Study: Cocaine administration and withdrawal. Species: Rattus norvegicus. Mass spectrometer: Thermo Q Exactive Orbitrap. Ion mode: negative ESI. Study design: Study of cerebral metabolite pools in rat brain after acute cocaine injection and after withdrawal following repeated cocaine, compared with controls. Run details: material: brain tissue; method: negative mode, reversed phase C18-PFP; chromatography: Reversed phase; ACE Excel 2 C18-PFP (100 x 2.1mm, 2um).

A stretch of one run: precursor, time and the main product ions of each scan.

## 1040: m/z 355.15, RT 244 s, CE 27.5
strong (>30%): 237.04 311.15
weak (<5%): 193.11 267.29

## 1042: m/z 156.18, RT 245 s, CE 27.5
strong (>30%): 156.17
medium (5-30%): 155.18

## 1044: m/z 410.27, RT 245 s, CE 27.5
strong (>30%): 281.16 392.17
medium (5-30%): 127.92 282.26 366.32 393.30
weak (<5%): 367.27

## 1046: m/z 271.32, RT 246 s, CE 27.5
strong (>30%): 209.13 253.09
medium (5-30%): 210.21 254.19
weak (<5%): 227.10

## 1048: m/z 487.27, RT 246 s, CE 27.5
strong (>30%): 469.36
medium (5-30%): 166.97 167.94 323.36 325.15 454.42 455.22 468.20 470.32 485.24
weak (<5%): 223.03 236.99 343.20 392.56 399.42 413.39 426.36 442.47 443.21

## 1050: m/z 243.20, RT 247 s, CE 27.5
strong (>30%): 78.94
weak (<5%): 225.10

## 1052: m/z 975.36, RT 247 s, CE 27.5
strong (>30%): 487.29 567.23

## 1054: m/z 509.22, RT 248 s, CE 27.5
strong (>30%): 389.32 491.25
medium (5-30%): 390.34 473.25 492.25
weak (<5%): 447.28 474.32

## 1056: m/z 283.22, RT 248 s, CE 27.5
strong (>30%): 221.14 265.13
medium (5-30%): 222.16 266.12

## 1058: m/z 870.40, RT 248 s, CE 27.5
strong (>30%): 857.95
medium (5-30%): 802.59 803.39 807.41 809.90 815.06 819.41 820.94 821.69 829.37 836.49 837.68 842.56 848.92 850.79 851.82 853.13 853.74 854.67 855.41 856.40 859.00

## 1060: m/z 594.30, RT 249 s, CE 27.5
strong (>30%): 496.31 514.36 576.23
medium (5-30%): 497.35 515.30 577.32
weak (<5%): 478.26

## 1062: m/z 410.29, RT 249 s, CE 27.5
strong (>30%): 281.18 392.22
medium (5-30%): 127.96 282.28 366.24 393.21
weak (<5%): 305.18 367.21

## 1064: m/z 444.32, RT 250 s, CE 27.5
strong (>30%): 127.93 145.97 315.20 400.26 426.23
medium (5-30%): 271.21 272.20 314.30 316.28 354.27 382.26 401.34 425.61 427.23
weak (<5%): 194.17 253.21 299.19 383.33 399.12

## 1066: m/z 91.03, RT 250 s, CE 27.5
strong (>30%): 90.86
medium (5-30%): 58.98 70.88
weak (<5%): 89.04

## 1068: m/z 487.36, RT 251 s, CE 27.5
strong (>30%): 444.23 468.34
medium (5-30%): 227.40 271.24 400.16 412.48 443.19 469.21 470.16 471.25
weak (<5%): 214.98 355.25 365.46 366.14 370.33 380.17 402.04 407.02 437.30 442.11 457.03 472.13

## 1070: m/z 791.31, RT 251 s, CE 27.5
strong (>30%): 766.58 767.24 776.68
medium (5-30%): 770.64
weak (<5%): 760.47 775.50

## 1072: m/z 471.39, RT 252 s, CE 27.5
strong (>30%): 352.34 396.30 409.34 427.32 453.28
medium (5-30%): 339.32 353.30 356.30 357.36 397.38 410.30 414.36 428.40 454.37
weak (<5%): 321.12 340.27 365.39 378.16 383.32 415.30

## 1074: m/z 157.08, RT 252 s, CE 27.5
strong (>30%): 157.12
medium (5-30%): 139.14
weak (<5%): 95.00 100.93 111.06 113.05 115.13 115.97 124.98 126.12 127.12 138.10

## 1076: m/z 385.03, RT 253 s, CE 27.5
strong (>30%): 305.09
medium (5-30%): 306.01

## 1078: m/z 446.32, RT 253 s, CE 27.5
strong (>30%): 402.32 428.20
medium (5-30%): 128.01 146.05 273.21 274.15 316.58 317.32 403.31 429.17
weak (<5%): 255.15 262.04 318.23 384.36 407.00

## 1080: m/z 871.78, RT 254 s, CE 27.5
strong (>30%): 772.10 798.21 845.74 851.97 855.65 861.80
medium (5-30%): 775.97 782.04 787.70 788.61 791.84 807.43 817.33 818.00 827.65 836.19 840.07 846.78 849.64 850.61 853.47 856.69

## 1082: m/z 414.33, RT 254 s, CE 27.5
strong (>30%): 339.29 352.26 370.34 396.27
medium (5-30%): 277.35 321.27 340.39 353.38 357.32 371.39 397.36
weak (<5%): 322.26 334.24 355.18 358.36 378.29

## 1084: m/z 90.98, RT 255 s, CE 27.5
strong (>30%): 90.87
medium (5-30%): 58.96 71.06 88.87

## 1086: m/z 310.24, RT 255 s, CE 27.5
strong (>30%): 96.83 248.20 265.20 266.34 267.23 291.06 292.10 293.22
medium (5-30%): 153.24 166.01 188.95 191.79 193.11 198.81 211.13 222.06 224.19 236.69 249.29 278.41 295.09 296.21

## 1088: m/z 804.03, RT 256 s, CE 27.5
strong (>30%): 763.18 763.82 773.46 779.32 780.07 783.07 783.93 788.93 789.58 793.92
medium (5-30%): 724.91 734.91 745.08 757.23 759.79 767.47 769.15 769.85 774.26 777.89 787.84
weak (<5%): 761.56

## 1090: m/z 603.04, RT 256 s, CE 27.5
strong (>30%): 591.92

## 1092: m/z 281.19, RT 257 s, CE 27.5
strong (>30%): 263.07

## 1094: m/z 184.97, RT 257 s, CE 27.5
strong (>30%): 88.93 141.00 167.02 185.01
medium (5-30%): 97.04 115.14 122.92 125.03 127.15 139.95 153.24 155.03 165.42 166.08
weak (<5%): 68.92 90.37 92.08 94.16 100.99 139.10 142.11 152.12

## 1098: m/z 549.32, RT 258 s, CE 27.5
strong (>30%): 463.34 487.46 531.40
medium (5-30%): 464.44 488.40 532.34
weak (<5%): 233.10 305.25 415.36 505.38 506.23 530.33

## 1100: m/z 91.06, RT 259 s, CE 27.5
strong (>30%): 90.97
medium (5-30%): 58.97 70.94
weak (<5%): 88.93

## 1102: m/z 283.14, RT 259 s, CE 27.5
strong (>30%): 239.14
medium (5-30%): 238.23 264.12 265.12
weak (<5%): 131.07 132.12 195.25 209.60 211.07 221.12 242.87 252.94 266.34

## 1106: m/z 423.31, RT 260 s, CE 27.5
strong (>30%): 154.02 405.09 406.09
medium (5-30%): 167.03 378.04 378.91 379.56 390.14 404.11 407.08
weak (<5%): 175.94 205.15 261.55 289.43 293.40 320.21 333.25 350.79 352.15 359.47 380.44 383.34

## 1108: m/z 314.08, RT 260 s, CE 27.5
strong (>30%): 270.02
medium (5-30%): 183.06 227.16 269.08 272.92
weak (<5%): 127.94 192.22 273.92 295.12 296.13

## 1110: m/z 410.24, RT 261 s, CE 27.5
strong (>30%): 127.95 281.16
medium (5-30%): 282.20 365.13 366.30 367.20 391.05 392.21
weak (<5%): 145.89 154.11 239.19 251.98

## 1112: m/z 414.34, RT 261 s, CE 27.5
strong (>30%): 339.26 352.23 370.21 396.31
medium (5-30%): 171.12 261.18 277.35 321.33 340.24 353.14 355.02 356.21 357.40 369.12 371.39 395.16 397.32
weak (<5%): 322.23 334.29 341.03 354.30 385.16

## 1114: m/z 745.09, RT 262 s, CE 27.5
strong (>30%): 734.96
medium (5-30%): 735.99
weak (<5%): 697.13 700.30 703.53 709.91

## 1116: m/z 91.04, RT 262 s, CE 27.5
strong (>30%): 90.93
medium (5-30%): 70.98
weak (<5%): 59.06 88.95

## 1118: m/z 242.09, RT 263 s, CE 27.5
strong (>30%): 180.13
medium (5-30%): 86.04 167.03 181.15 198.12 212.85 224.18
weak (<5%): 74.00 197.07 223.56 225.03

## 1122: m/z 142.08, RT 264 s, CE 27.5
strong (>30%): 142.05
weak (<5%): 58.07 70.93 96.92 99.01 100.92 103.07 111.98 113.07 113.93 122.95 124.00 124.96 127.09 133.07

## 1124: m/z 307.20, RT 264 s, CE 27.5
strong (>30%): 259.11 261.22
medium (5-30%): 260.19 262.19 262.99 279.05 289.16
weak (<5%): 232.98 245.23 257.13

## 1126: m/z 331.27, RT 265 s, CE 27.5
strong (>30%): 243.15 269.14 287.17
medium (5-30%): 161.90 189.10 244.15 270.24 288.17 313.21 314.26
weak (<5%): 163.01 251.17 253.23 295.24

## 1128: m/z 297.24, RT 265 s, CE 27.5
strong (>30%): 235.18 279.20
medium (5-30%): 209.87 236.16 278.07 280.20
weak (<5%): 253.27 281.03

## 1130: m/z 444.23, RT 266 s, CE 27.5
strong (>30%): 128.02 146.06 271.14 315.12 400.27 426.14 427.24
medium (5-30%): 129.09 253.11 272.20 314.01 316.41 338.18 369.23 382.18 401.36 425.00
weak (<5%): 147.08 225.07 269.86 297.05 325.13

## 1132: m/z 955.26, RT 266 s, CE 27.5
strong (>30%): 937.75
medium (5-30%): 928.97 931.57 932.42 933.91 937.07 940.48
weak (<5%): 922.96

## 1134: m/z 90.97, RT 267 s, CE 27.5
strong (>30%): 91.03
medium (5-30%): 70.98
weak (<5%): 58.98 88.81

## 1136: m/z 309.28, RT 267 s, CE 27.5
strong (>30%): 247.19 291.20
medium (5-30%): 248.22 292.28
weak (<5%): 265.21

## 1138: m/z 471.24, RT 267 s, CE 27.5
strong (>30%): 341.59 426.07 452.60 454.11
medium (5-30%): 153.91 154.79 260.01 271.06 280.93 319.94 333.32 349.50 378.24 380.99 382.19 387.33 410.00 425.09 427.17 432.20 438.00 445.68

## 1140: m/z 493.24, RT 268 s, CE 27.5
strong (>30%): 475.13 476.22
medium (5-30%): 315.30 363.59 373.48 374.44 492.86
weak (<5%): 305.23 329.14 432.16 448.08 449.34 454.07 461.33 464.19 466.26

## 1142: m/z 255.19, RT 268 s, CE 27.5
strong (>30%): 211.08 212.18
medium (5-30%): 193.15 237.13 255.16
weak (<5%): 112.05 154.97 182.98 192.09 194.39 195.28 197.10 222.06 223.04 226.93 235.85

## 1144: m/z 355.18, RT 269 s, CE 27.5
strong (>30%): 162.06 311.09
medium (5-30%): 193.11
weak (<5%): 237.04 293.14 312.12 337.16

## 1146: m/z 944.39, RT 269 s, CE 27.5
strong (>30%): 620.41 621.40 761.08 870.69
medium (5-30%): 618.47 619.62 622.40 638.45 739.79 762.00 762.74 810.74 839.13 848.66 849.74 851.40 852.54 871.64 907.56 908.62 921.44 926.71

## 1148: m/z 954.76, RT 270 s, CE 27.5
strong (>30%): 937.44
medium (5-30%): 618.45 642.36 772.52 928.57 929.55 931.32 933.85
weak (<5%): 643.33 923.28 932.12 935.69 945.78

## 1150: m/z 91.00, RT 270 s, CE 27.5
strong (>30%): 90.91
medium (5-30%): 71.01
weak (<5%): 58.95 74.92 88.99

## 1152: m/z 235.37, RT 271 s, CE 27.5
strong (>30%): 78.96
medium (5-30%): 191.03 195.10 207.03 216.54 220.15
weak (<5%): 126.08 127.90 155.19 175.02 176.94 189.91 192.27 196.11 218.01 221.18

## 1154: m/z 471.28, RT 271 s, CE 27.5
strong (>30%): 453.32
medium (5-30%): 426.22 426.89 454.25
weak (<5%): 309.46 343.41 357.33 397.31 409.77 410.44 415.43 425.19 427.77 428.46 431.88 435.32 439.18 442.47 443.07 448.45

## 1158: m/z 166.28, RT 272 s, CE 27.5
strong (>30%): 122.85 148.95 157.04 166.07
medium (5-30%): 96.90 120.87 136.15 137.01 146.98 150.95
weak (<5%): 84.12 108.95 133.10 133.92 138.15 138.99 140.17 150.02 157.66

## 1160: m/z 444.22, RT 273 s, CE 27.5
strong (>30%): 128.03 146.02 400.18 426.23
medium (5-30%): 181.09 225.00 271.03 314.27 315.30 382.20 383.36 401.33 425.34 427.17
weak (<5%): 147.03 193.96 272.35 316.22 354.48 399.00 411.22 429.98

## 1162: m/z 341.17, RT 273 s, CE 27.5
strong (>30%): 223.09
medium (5-30%): 297.04 298.21 323.24
weak (<5%): 241.20 322.23

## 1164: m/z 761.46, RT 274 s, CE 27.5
strong (>30%): 743.89
weak (<5%): 735.08

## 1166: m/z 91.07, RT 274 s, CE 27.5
strong (>30%): 90.97
medium (5-30%): 58.96 70.97
weak (<5%): 75.02 89.05
